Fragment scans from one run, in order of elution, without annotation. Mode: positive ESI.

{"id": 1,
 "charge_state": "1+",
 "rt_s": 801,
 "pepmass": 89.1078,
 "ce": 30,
 "msms": {"73.0848": 52,"72.0815": 1000}}

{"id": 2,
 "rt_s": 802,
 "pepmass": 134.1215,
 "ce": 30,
 "msms": {"117.1015": 52,"116.0982": 1000,"115.0949": 63,"74.0518": 158,"73.0848": 28,"72.0815": 372}}

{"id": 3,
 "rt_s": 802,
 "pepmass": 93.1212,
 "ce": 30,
 "msms": {"76.0948": 1000,"75.0915": 87}}

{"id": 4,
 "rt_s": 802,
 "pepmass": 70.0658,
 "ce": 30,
 "msms": {"70.0658": 1000,"68.0502": 64,"53.0031": 6}}

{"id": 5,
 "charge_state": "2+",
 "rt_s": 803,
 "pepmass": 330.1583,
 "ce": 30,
 "msms": {"427.1759": 55,"426.1724": 426,"380.1673": 96,"354.1877": 153,"328.1724": 53,"322.1068": 32,"315.1742": 103,"311.1456": 134,"286.6424": 55,"283.1517": 31,"276.9326": 49,"258.9226": 36,"244.1325": 33,"234.0767": 29,"226.1183": 121,"209.1282": 103,"148.2148": 29,"130.1055": 31,"129.1022": 1000,"116.0707": 37,"106.0501": 130,"98.9844": 42,"89.1079": 227,"88.0398": 107,"84.0813": 590,"74.0970": 127,"72.0815": 92,"70.0659": 39}}

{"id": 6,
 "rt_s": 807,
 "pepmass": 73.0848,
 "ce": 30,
 "msms": {"73.0849": 1000,"57.0581": 111,"55.0551": 624}}

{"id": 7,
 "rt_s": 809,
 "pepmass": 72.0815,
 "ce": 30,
 "msms": {"72.0815": 1000,"70.0659": 9,"57.0581": 7,"55.0551": 36}}

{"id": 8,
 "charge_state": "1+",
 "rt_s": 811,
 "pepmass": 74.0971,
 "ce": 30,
 "msms": {"74.0971": 1000,"72.0815": 417,"55.0551": 15}}

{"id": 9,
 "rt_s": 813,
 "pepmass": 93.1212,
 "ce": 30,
 "msms": {"76.0948": 1000,"75.0915": 88,"74.0882": 24}}

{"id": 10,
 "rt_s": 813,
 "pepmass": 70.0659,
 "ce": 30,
 "msms": {"70.0658": 1000,"68.0502": 78,"53.0394": 7}}

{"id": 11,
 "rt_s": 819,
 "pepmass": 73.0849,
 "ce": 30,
 "msms": {"73.0848": 1000,"57.0582": 93,"55.0551": 560}}

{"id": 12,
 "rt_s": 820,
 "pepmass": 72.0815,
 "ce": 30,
 "msms": {"72.0815": 1000,"70.0659": 12,"57.0582": 7,"55.0551": 36}}

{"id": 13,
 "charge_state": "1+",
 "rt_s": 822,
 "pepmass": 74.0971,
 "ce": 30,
 "msms": {"74.0971": 1000,"72.0815": 391,"55.0551": 17}}

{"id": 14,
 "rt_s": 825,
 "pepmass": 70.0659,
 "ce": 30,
 "msms": {"70.0659": 1000,"68.0502": 75,"53.0031": 7}}

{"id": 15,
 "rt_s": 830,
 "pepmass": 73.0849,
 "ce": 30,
 "msms": {"73.0848": 1000,"57.0582": 135,"55.0551": 471}}

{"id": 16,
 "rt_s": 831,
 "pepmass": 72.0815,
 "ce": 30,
 "msms": {"72.0815": 1000,"70.0659": 7,"55.0551": 30}}

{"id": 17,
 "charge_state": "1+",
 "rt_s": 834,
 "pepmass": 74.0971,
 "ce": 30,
 "msms": {"74.0971": 1000,"72.0815": 433,"55.0551": 14}}

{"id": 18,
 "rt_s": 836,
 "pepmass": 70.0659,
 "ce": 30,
 "msms": {"70.0659": 1000,"68.0502": 78,"53.0394": 11,"53.0031": 14}}

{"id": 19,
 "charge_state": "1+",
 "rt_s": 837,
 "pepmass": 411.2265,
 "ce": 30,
 "msms": {"213.0986": 75,"212.0948": 1000,"89.1077": 24}}

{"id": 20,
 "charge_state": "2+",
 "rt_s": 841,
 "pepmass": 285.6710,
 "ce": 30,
 "msms": {"425.2498": 68,"341.2291": 70,"332.2484": 62,"331.2440": 340,"285.6711": 450,"277.1582": 250,"269.1497": 137,"268.1766": 344,"267.1331": 59,"251.1383": 69,"240.1338": 66,"239.1385": 281,"221.6423": 200,"212.0945": 504,"209.1284": 217,"203.1500": 834,"199.1314": 132,"195.0761": 76,"157.6131": 73,"139.0865": 62,"129.1022": 541,"129.0658": 356,"116.0708": 70,"102.0554": 113,"84.0813": 313,"84.0449": 1000,"72.0815": 340,"70.0658": 241}}

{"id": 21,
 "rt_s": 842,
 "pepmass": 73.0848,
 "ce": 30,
 "msms": {"73.0848": 1000,"55.0551": 657}}

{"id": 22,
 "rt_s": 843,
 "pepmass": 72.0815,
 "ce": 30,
 "msms": {"72.0815": 1000,"70.0659": 9,"57.0582": 8,"55.0551": 42}}

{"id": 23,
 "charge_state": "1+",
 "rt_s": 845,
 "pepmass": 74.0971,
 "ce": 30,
 "msms": {"74.0971": 1000,"72.0815": 399,"55.0551": 11}}

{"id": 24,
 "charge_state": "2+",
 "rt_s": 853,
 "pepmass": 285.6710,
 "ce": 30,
 "msms": {"442.2767": 102,"331.2446": 386,"285.6711": 480,"277.6592": 98,"277.1581": 297,"269.1485": 87,"268.1765": 178,"240.1339": 98,"239.1388": 155,"221.6419": 199,"212.1030": 72,"212.0950": 240,"209.1285": 147,"204.1536": 100,"203.1501": 827,"199.1316": 150,"195.0763": 88,"167.0814": 53,"157.6129": 100,"129.1022": 668,"129.0658": 455,"116.0709": 87,"102.0553": 121,"86.0606": 116,"84.0814": 353,"84.0449": 1000,"72.0815": 166,"70.0659": 245}}

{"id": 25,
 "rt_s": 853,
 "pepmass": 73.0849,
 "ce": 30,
 "msms": {"73.0848": 1000,"57.0582": 86,"55.0551": 570}}

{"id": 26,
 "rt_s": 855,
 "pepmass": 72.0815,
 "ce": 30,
 "msms": {"72.0815": 1000,"70.0659": 11,"57.0582": 7,"55.0551": 36}}

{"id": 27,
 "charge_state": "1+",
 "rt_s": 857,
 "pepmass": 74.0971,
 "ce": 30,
 "msms": {"74.0971": 1000,"72.0815": 416,"55.0551": 16}}

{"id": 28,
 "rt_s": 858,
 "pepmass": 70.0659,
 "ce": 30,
 "msms": {"70.0659": 1000,"68.0502": 67,"53.0031": 6}}

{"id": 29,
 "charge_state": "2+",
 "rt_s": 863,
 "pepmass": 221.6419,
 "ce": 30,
 "msms": {"341.2291": 122,"314.2176": 53,"223.1913": 106,"223.1438": 1000,"221.6422": 297,"220.1078": 349,"205.1180": 301,"203.1503": 396,"195.1123": 56,"187.1075": 109,"178.1223": 160,"165.0910": 115,"157.6131": 167,"149.0233": 41,"130.0862": 704,"129.1023": 173,"123.0804": 54,"119.0492": 93,"102.0553": 51,"99.0444": 84,"94.0656": 596,"86.0969": 91,"84.0813": 964,"84.0450": 305,"72.0814": 41,"70.0658": 111,"58.0660": 112,"57.0708": 345}}

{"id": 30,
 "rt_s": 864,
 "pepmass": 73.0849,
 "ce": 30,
 "msms": {"73.0848": 1000,"55.0551": 396}}

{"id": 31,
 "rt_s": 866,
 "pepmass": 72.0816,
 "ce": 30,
 "msms": {"72.0815": 1000,"70.0659": 7,"55.0551": 22}}

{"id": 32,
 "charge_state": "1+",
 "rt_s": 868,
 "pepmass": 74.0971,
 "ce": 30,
 "msms": {"74.0971": 1000,"72.0815": 828}}

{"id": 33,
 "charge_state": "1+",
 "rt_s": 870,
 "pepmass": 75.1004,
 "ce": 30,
 "msms": {"75.1004": 893,"73.0848": 1000,"58.0660": 364}}

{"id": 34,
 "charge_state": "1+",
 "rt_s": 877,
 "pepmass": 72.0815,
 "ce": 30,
 "msms": {"72.0815": 1000,"55.0551": 10}}

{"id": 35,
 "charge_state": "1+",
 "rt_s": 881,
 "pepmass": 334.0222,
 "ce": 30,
 "msms": {"213.1228": 24,"90.1112": 49,"89.1078": 1000,"72.0815": 208}}

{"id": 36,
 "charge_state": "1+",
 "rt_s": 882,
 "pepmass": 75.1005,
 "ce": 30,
 "msms": {"75.1004": 355,"73.0848": 1000,"58.0660": 72}}

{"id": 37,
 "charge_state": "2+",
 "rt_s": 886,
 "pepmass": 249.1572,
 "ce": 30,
 "msms": {"370.2512": 43,"369.2480": 141,"352.2415": 48,"351.2386": 286,"306.2170": 37,"250.9867": 191,"249.1578": 203,"241.9869": 274,"241.1450": 50,"240.6441": 265,"240.1700": 111,"230.0483": 36,"226.6467": 322,"223.9762": 42,"217.6414": 137,"195.6329": 38,"195.1308": 115,"186.0218": 85,"146.0270": 149,"130.0501": 217,"102.0553": 169,"101.0713": 179,"90.1111": 36,"89.1078": 1000,"84.0813": 177,"84.0449": 333,"72.0815": 688,"70.0657": 37}}

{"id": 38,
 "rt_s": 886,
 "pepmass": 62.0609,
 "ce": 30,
 "msms": {"62.0609": 1000,"60.0817": 104,"60.0726": 15,"60.0452": 508}}

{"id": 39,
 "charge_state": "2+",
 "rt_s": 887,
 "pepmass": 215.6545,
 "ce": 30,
 "msms": {"215.6546": 302,"214.0902": 232,"160.0227": 55,"159.0304": 76,"158.0269": 776,"142.9962": 79,"142.0038": 91,"141.0003": 1000,"105.0450": 84,"95.0495": 109,"77.0387": 31,"72.0815": 46,"60.0816": 20,"57.0707": 132,"53.0395": 102}}

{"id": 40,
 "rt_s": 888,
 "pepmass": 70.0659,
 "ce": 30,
 "msms": {"70.0658": 1000,"68.0502": 65,"55.0551": 7,"53.0394": 6,"53.0031": 7}}

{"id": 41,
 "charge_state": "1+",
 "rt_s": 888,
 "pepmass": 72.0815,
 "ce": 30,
 "msms": {"72.0815": 1000,"55.0551": 7}}

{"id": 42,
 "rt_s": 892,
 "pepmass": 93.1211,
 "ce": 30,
 "msms": {"76.0949": 1000,"75.0915": 89}}

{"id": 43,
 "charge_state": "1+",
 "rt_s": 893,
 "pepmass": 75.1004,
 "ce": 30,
 "msms": {"75.1004": 429,"73.0849": 1000,"58.0660": 54}}

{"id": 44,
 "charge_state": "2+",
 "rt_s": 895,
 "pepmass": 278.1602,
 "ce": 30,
 "msms": {"310.5055": 25,"280.1647": 104,"280.1190": 114,"279.6851": 38,"278.1611": 1000,"262.1378": 28,"261.1341": 737,"260.1591": 29,"250.1530": 40,"233.1386": 40,"180.8972": 37,"150.0370": 278,"149.0704": 37,"149.0230": 249,"130.0862": 258,"129.1019": 59,"119.9700": 28,"119.0166": 27,"115.5167": 26,"104.4198": 27,"102.0552": 33,"95.0609": 39,"89.1079": 313,"84.0813": 351,"84.0450": 54,"73.6024": 26,"72.0815": 331,"70.0658": 56}}

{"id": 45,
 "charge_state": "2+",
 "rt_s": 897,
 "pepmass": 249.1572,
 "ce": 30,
 "msms": {"369.2487": 462,"352.2421": 145,"351.2388": 741,"250.9873": 207,"249.1567": 617,"241.9872": 494,"241.1457": 223,"240.6440": 463,"240.1696": 265,"231.6389": 150,"227.1485": 285,"226.6466": 797,"217.6415": 571,"203.6439": 124,"203.1170": 74,"195.1306": 368,"185.1281": 175,"176.1231": 167,"153.6123": 85,"147.0763": 187,"130.0863": 191,"130.0499": 466,"119.0605": 236,"102.0553": 357,"101.0713": 402,"84.0813": 566,"84.0449": 1000,"72.0815": 77}}

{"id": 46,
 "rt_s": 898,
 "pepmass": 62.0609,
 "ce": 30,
 "msms": {"62.0609": 1000,"60.0816": 19,"60.0564": 18,"60.0452": 138}}

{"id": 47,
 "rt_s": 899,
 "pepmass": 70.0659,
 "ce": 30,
 "msms": {"70.0659": 1000,"68.0502": 55,"53.0394": 7,"53.0031": 7}}

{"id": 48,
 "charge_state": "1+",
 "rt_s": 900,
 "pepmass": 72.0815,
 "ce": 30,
 "msms": {"72.0815": 1000,"55.0551": 15}}

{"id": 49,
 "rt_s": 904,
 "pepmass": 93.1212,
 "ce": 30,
 "msms": {"76.0948": 1000,"75.0915": 72}}

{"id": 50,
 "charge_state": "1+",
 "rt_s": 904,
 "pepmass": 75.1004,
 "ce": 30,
 "msms": {"75.1004": 1000,"73.0848": 929,"58.0660": 88}}

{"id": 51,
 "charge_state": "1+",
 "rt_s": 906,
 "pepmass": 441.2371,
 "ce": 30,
 "msms": {"213.0985": 62,"212.0949": 1000}}

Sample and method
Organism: Mus musculus gut microbiota
MS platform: Thermo Q Exactive Orbitrap
Time: 24 h
Material: culture medium of fecal microbiota
Dose: 4 g/L
Treatment: 13C-cellulose
Method: HILIC positive mode
Run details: chromatography: HILIC; SeQuant ZIC-HILIC (150 x 2.1mm, 5um)
Study: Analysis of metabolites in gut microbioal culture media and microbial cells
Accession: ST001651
